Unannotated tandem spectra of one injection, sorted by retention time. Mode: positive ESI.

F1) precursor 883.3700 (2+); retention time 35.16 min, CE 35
M, 10-30% | 581.4219 666.9657 753.4357 755.8781 767.5722 873.2024 960.6335 964.0950 983.6658 1037.9224 1063.9331 1092.7473 1096.9222 1101.8403 1495.8969
S, 30-70% | 807.7254 818.7458 838.3878 843.5848 848.2455 866.5978 894.4608 920.0276 937.3384 952.0278 984.4720 995.8403 1018.5988 1032.9980 1062.3270 1068.3356 1114.4783 1146.6995 1179.6052
VS, 70-100% | 582.3657 1060.4922

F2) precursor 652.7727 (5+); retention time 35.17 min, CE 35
W, 0-10% | 556.5126 629.8797 634.4389 635.1822 701.8480 707.6685 725.9313 728.7978 735.7129 740.9287 753.7685 763.5307 768.6011 782.4705 807.5235 877.9234 883.8155 935.4318 977.3081 1874.1246 1954.6720 1973.5692 1976.8348 1979.8889 1986.5682 1991.3568 1998.6937
M, 10-30% | 730.3907 757.5842 774.4157 786.8683 845.6468 883.1874 1942.5399
VS, 70-100% | 758.2033 762.6110

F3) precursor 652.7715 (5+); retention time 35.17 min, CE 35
W, 0-10% | 556.5825 629.9326 633.8633 708.1371 725.9458 728.8378 733.1053 735.0243 753.4268 754.1899 759.3405 760.4901 774.9523 775.6653 782.3625 807.5510 845.3186 846.1796 883.8603 934.5132 935.4521 971.6319 977.2745 1965.8685 1968.9088 1970.9410
M, 10-30% | 701.8246 730.3655 757.6180 762.2116 774.2834 786.8716 883.1040 1978.8356
S, 30-70% | 762.8144
VS, 70-100% | 758.2596

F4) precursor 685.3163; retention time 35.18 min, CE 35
W, 0-10% | 197.8411 214.8725 218.0861 232.2367 278.3193 285.1862 297.2414 392.2975 466.7679 511.8326 513.3005 517.5162 523.4408 595.8740 609.1397 627.4857 636.1929 640.1681 649.2733 651.3032 656.4016 666.4358 667.1611 668.7924 671.4558 683.6579
M, 10-30% | 548.5130 614.3947 658.8399
VS, 70-100% | 295.1234

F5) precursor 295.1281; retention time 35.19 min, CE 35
W, 0-10% | 232.0705 277.1665 278.1314
M, 10-30% | 120.0358
VS, 70-100% | 166.0477

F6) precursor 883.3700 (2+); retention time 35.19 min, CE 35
M, 10-30% | 670.3604 805.0547 812.2789 815.9681 831.5952 842.5709 854.0318 941.7869 1068.1833 1117.2133 1125.9729 1181.5417 1204.0066
S, 30-70% | 809.6740 810.9891 834.1735 838.8209 840.7550 864.4968 871.6296 905.2161 912.2755 936.4055 948.4710 958.4285 984.2444 1011.6074 1033.2974 1037.1924 1040.8206 1046.4070 1072.4312 1290.0059
VS, 70-100% | 1042.1409 1060.7926 1061.4840

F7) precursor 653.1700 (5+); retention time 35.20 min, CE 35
W, 0-10% | 215.0869 556.5486 629.6309 634.5306 701.8470 707.7435 728.7967 733.2470 735.6835 759.1836 764.1597 782.5012 807.3660 844.4929 877.3029 883.8718 934.6078 935.4827 1866.6624 1937.1307 1945.3256 1953.0477 1954.9666 1988.4867 1993.1376
M, 10-30% | 730.4506 753.7426 786.8380 845.5086 883.1129 1966.8890 1983.1202 1995.3898
S, 30-70% | 774.4257
VS, 70-100% | 758.1633 762.6822

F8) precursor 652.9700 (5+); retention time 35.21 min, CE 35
W, 0-10% | 214.9650 556.6518 629.5901 634.3738 701.6538 707.6765 726.0397 728.9424 735.4868 740.6149 754.1917 759.1055 760.1625 761.9419 763.6158 782.3266 790.4306 807.4019 844.2703 845.6403 877.2557 935.6089 977.4802 1816.0648 1855.3167 1947.5994 1952.0695 1993.8734
M, 10-30% | 730.2397 753.5583 774.5185 787.0405 883.2905 1912.3308
S, 30-70% | 762.6847
VS, 70-100% | 758.0865

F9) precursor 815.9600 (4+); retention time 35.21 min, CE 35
W, 0-10% | 707.5881 740.6944 758.1357 762.5955 774.6531 845.6450 884.2299 916.1413 935.9307 944.3514 967.8462 974.1642 977.2303 1005.1213 1011.1179 1017.1635 1057.6802 1160.8923 1816.1804 1871.5490 1963.5116 1964.2195 1969.5411 1991.5050 1994.1915 1996.2155
M, 10-30% | 883.2615 935.1252 973.2603 1010.3692
VS, 70-100% | 1016.3244

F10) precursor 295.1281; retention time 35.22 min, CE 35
W, 0-10% | 232.1280 277.0587 278.1903
M, 10-30% | 119.9344
VS, 70-100% | 165.9775

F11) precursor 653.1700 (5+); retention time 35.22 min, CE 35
W, 0-10% | 215.0625 556.5251 630.0651 634.2604 701.4951 702.1098 708.2133 726.0018 728.8162 729.8412 735.4686 740.7116 753.4041 754.0955 764.0049 775.3163 782.6086 786.6702 787.2820 790.9340 807.7534 844.2755 877.4416 896.1530 934.1643 935.3645 971.8338 977.2878 1961.4939 1981.8246
M, 10-30% | 730.4659 774.3337 845.6275 883.4478
VS, 70-100% | 758.2293 762.5913

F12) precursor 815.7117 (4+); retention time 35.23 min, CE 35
W, 0-10% | 707.8626 740.9440 762.3536 774.3595 786.6964 803.2917 845.5811 916.2307 934.8233 967.5960 1004.8257 1015.8082 1017.6758 1057.6716 1061.4171 1917.5404 1955.0422 1959.1995 1967.1951
M, 10-30% | 758.1315 935.4317 1951.4202 1991.8483
S, 30-70% | 883.4507 973.4587 1010.6465
VS, 70-100% | 1016.4851

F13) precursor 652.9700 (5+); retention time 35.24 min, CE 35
W, 0-10% | 556.5060 707.9245 728.7083 729.5806 733.3273 740.6249 759.3359 762.0157 768.3976 790.6949 807.5266 844.1559 877.6176 884.0510 934.7271 935.5559 977.0731 1915.2600 1916.7181 1932.5789 1941.5800 1966.6467 1978.3308 1988.1207 1991.3175
M, 10-30% | 701.7827 730.3453 753.7451 774.4778 786.8019 845.6095 883.3179 1958.1012 1992.2638
VS, 70-100% | 758.1070 762.6252

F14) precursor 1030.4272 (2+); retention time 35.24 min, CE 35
W, 0-10% | 1012.5223 1085.4922 1130.7056 1142.7021 1156.3820 1835.1580 1857.7444 1872.6285 1881.9070 1892.8641 1915.2283 1918.9462 1921.7491 1923.2961 1926.6954 1937.0074 1955.5579 1958.7433 1966.2992 1970.5309 1975.2009 1975.8583 1983.7906 1985.5785 1986.8265 1993.4762 1998.0402
M, 10-30% | 1816.9049 1862.0575 1889.5164 1904.4530 1925.7679 1974.0725 1980.3514
S, 30-70% | 1989.7303
VS, 70-100% | 1992.7550

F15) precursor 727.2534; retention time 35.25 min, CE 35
W, 0-10% | 278.6960 295.9871 372.2815 403.0827 434.0476 504.2065 505.5313 594.5716 627.7982 628.4441 637.8851 644.8282 650.6328 651.5101 655.5665 659.9671 660.6256 672.4381 679.6408 682.6407 684.7961 691.3867 692.7323 693.5587 696.4673 700.7292 709.5046 712.0807 716.1021 717.8536 719.1978
M, 10-30% | 433.1814
VS, 70-100% | 295.1857

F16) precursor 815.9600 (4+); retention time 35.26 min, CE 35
W, 0-10% | 707.7203 708.4427 740.9915 762.0361 762.7249 774.1694 786.6755 845.3503 877.5717 916.4653 971.4722 972.8382 977.2695 1009.9395 1060.6279 1920.7208 1944.9801 1956.3787 1957.0222 1973.0966 1974.0438 1977.1530 1978.1385 1980.6160 1981.7955 1988.3884 1996.4153 1999.9437
M, 10-30% | 758.0508 882.9110 883.6077 935.2466 1998.0265
S, 30-70% | 973.4830 1010.5836
VS, 70-100% | 1016.3555

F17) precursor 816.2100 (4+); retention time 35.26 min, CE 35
W, 0-10% | 597.2481 707.6752 740.9689 758.8371 762.5892 774.5045 786.8257 845.6360 846.3342 916.3279 935.8193 1004.6396 1015.8006 1017.6372 1048.5634 1057.6349 1161.5973 1895.7047 1910.9226 1929.6530 1950.9148 1952.2072 1967.3505 1980.9884 1982.8651
M, 10-30% | 758.0355 935.0596 973.0058 973.6118 1010.2351 1010.9202 1961.8909 1995.4792
S, 30-70% | 883.5173
VS, 70-100% | 1016.4819

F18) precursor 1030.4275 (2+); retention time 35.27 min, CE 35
W, 0-10% | 1131.1731 1812.0890 1819.2948 1848.6908 1851.3783 1858.1940 1873.5369 1884.5388 1889.9192 1906.8553 1910.8749 1915.6849 1953.3121 1964.9456 1965.8590 1971.8529 1985.7277 1986.7589 1987.5555 1989.4178 1992.1559 1993.8593 1999.8644
M, 10-30% | 1918.5377 1928.6511 1936.6678 1943.9594 1957.4021 1960.7885 1984.3458 1994.9866
S, 30-70% | 1870.3943 1938.2855 1953.9261 1956.7009
VS, 70-100% | 1964.2579

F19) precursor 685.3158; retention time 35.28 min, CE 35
W, 0-10% | 267.1729 324.9056 352.9001 363.4127 426.0159 428.7460 443.4401 476.1707 547.4264 554.3752 556.1483 572.0096 574.6328 599.4903 609.3460 613.0609 628.5337 632.9701 646.5721 662.4318 667.3176 668.0534 669.4087 671.0620
M, 10-30% | 580.9499 613.8762 627.4775 653.3801
VS, 70-100% | 295.0848

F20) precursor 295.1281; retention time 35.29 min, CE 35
W, 0-10% | 120.9934 277.1998 279.1437
M, 10-30% | 119.9899 278.1478
S, 30-70% | 167.0699
VS, 70-100% | 166.0182

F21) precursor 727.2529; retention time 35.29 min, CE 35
W, 0-10% | 513.9899 550.7606 575.9691 581.6340 588.5236 613.2601 646.3880 653.4280 659.0184 672.0908 696.5481 706.1780 714.8657
M, 10-30% | 433.0792
VS, 70-100% | 295.1075

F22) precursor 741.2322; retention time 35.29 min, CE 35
W, 0-10% | 389.7841 445.3005 514.4109 568.2584 678.4645 681.1438 708.1918 712.1927
M, 10-30% | 246.1034 413.4158 425.8513 447.2587 515.9984 531.1375 569.1604 602.1834 611.5475 629.7238 683.5645 687.0392 710.4991 720.4449
S, 30-70% | 295.2889 633.2255 658.8493 684.5317 699.6483 702.2162 709.3165 716.7068 717.8682 724.7792
VS, 70-100% | 697.8293 719.2299 723.9258 731.9576

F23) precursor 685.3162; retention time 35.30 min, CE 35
W, 0-10% | 215.0011 278.0546 284.3050 296.2061 297.3649 357.2694 415.4443 513.9243 518.7950 561.3254 572.3536 615.1224 627.3166
M, 10-30% | 528.5712 595.1101 599.6420 639.5140 641.4188 654.1659 662.8384 677.0364
S, 30-70% | 562.8578 667.0756
VS, 70-100% | 295.2100

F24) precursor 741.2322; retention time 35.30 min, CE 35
W, 0-10% | 460.5187 678.7712 727.2741
M, 10-30% | 379.3458 617.7214 622.9999
S, 30-70% | 295.2276 613.2289 665.8647 682.0980 692.2371 693.0673 730.6071 731.4377
VS, 70-100% | 626.0726 687.1949 720.6036 721.3758

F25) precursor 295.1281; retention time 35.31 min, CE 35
W, 0-10% | 121.0789 277.1656 279.1315
M, 10-30% | 120.0555 278.1170
S, 30-70% | 167.0077
VS, 70-100% | 166.0392

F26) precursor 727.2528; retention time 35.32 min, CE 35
W, 0-10% | 278.3007 307.3486 331.1438 385.0931 419.8019 434.0244 474.3932 494.3190 558.7017 564.2734 583.3141 616.5017 651.3688 656.4604 663.1818 693.9925 708.9811 714.4166 715.4280 717.4404
M, 10-30% | 296.2508 433.1974
VS, 70-100% | 295.1864

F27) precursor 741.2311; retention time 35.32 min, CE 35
W, 0-10% | 277.9589 431.9767 465.3550 500.7748 507.5298 561.3687 628.4246 656.6483 694.4006 695.0150 697.0984
M, 10-30% | 367.0296 377.2054 518.5150 568.5359 578.1379 579.1951 611.0869 623.2455 687.8087 700.0335 701.5847 703.2208 717.0240 719.0441 728.5052 733.9813
S, 30-70% | 295.0979 635.3798 666.8877 675.0657 684.1597 720.7122 723.1000
VS, 70-100% | 713.8045 730.1784

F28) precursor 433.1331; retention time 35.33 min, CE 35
W, 0-10% | 186.9432 396.9590 414.9950
M, 10-30% | 144.8497 162.9146 270.8622 288.9034 306.9546
VS, 70-100% | 126.9888

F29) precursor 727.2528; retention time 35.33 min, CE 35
W, 0-10% | 491.7330 528.2325 550.9695 606.5942 670.5287 696.1467
M, 10-30% | 295.3489 430.2961 434.1760 474.9618 521.2814 566.5463 582.5611 594.2521 619.4092 627.9852 638.0607 644.6827 653.4990 672.4380 688.2015 689.2410 696.7759 698.2037 700.5097 703.6049 706.0669 707.5383 710.2269 711.2357 716.4728 717.4863 719.2916
S, 30-70% | 296.1071
VS, 70-100% | 713.8269 718.1241

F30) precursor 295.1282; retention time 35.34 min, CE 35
W, 0-10% | 121.0380 277.0382 278.1443 279.1834
M, 10-30% | 119.9742
S, 30-70% | 167.0004
VS, 70-100% | 165.9966

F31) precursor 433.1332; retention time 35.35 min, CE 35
W, 0-10% | 187.0829 397.0871
M, 10-30% | 162.9197 271.0093 288.8922 307.1487 414.9640
VS, 70-100% | 126.8953

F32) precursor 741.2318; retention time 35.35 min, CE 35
W, 0-10% | 479.7816
M, 10-30% | 330.9122 442.0806 514.3967 515.4360 542.4235 545.3067 558.1916 564.4072 578.7636 594.4406 614.5657 631.4902 651.2073 664.4409 704.3072 705.6450 717.3967 724.9979 726.3989
S, 30-70% | 295.1330 323.2343 393.4242 504.6135 620.6015 686.3665 702.6868 716.2681 722.9936 724.3536 728.1330
VS, 70-100% | 627.1959 708.7183 713.7067 720.4347 721.3953

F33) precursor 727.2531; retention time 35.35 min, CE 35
W, 0-10% | 248.9146 328.2479 524.3016 596.0765 600.4320 615.7623 624.7604 672.4924 711.5335
M, 10-30% | 383.4633 433.9636 505.5947 575.3495 621.3116 632.2197 638.0511 657.8281 671.8580 673.5598 675.8600 683.1999 685.0681 712.3373 716.9789 722.3907
S, 30-70% | 296.0681 432.8936 607.7137 627.7576 710.9106 719.1625 720.3030
VS, 70-100% | 295.1086 297.3553 696.8365 703.6049

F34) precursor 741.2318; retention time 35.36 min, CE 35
W, 0-10% | 326.1966 334.3005 361.0972 437.3583 474.2031 480.4771 612.2891 676.2308 681.8865 706.3923 711.0037 724.4906
M, 10-30% | 311.2669 443.9046 462.7996 469.8778 496.8768 516.4009 538.0884 608.5773 628.7819 677.8772 712.2795 713.6291 716.5295 717.6235 730.2123
S, 30-70% | 695.2632 703.8200 704.5192 711.6672 715.1371 725.8644 729.0390 732.8317
VS, 70-100% | 720.9584

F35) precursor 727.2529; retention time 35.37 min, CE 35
W, 0-10% | 278.1371 627.5093 637.3735 686.3244 714.7750
M, 10-30% | 433.0343
VS, 70-100% | 295.1715

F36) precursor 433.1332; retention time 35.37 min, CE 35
W, 0-10% | 346.9045 397.1096 414.9370
M, 10-30% | 144.8884 162.9904 270.8777 288.8693 306.8949
VS, 70-100% | 126.9993

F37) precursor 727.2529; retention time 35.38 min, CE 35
M, 10-30% | 294.7315 295.3536 296.3348 361.3850 456.8950 473.3734 496.3127 514.5247 543.4223 570.2833 613.9543 615.7786 619.6031 635.3226 638.1602 664.8736 668.9951 672.4086 673.3472 685.6035 695.9444 711.5731 714.2974
S, 30-70% | 435.0439 585.2654 612.1373 641.5834 643.3839 647.8850 656.3148 661.6378 703.9451 720.5464
VS, 70-100% | 710.8327 715.5212 717.1671

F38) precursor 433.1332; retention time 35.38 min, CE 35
W, 0-10% | 158.9604 163.8050 187.0260 271.0289 271.8313 286.9982 290.0463 301.0123 305.3061 397.0987 398.1727 415.4578 416.3362
M, 10-30% | 128.0608 289.0201 307.0871 308.0531
VS, 70-100% | 127.0245

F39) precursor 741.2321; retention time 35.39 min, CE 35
W, 0-10% | 545.5187 656.0625 668.8372 724.5471
M, 10-30% | 296.2441 464.3353 506.1899 603.0288 643.4277 650.0098 652.3471 678.8192 687.3912 699.7977
S, 30-70% | 498.3623 523.1708 720.4715 729.9559
VS, 70-100% | 721.1918 725.1818

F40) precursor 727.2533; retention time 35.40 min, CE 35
W, 0-10% | 278.1708 694.4312 701.4009 703.8486
M, 10-30% | 433.1343
VS, 70-100% | 295.1402

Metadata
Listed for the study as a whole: food metagenome, blank sample
Acquired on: LTQ-FT (Thermo Fisher Scientific)
This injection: food: Tofu; organism: food metagenome
Project: Untargeted metabolome analysis of foods using LC-MS (1)
Repository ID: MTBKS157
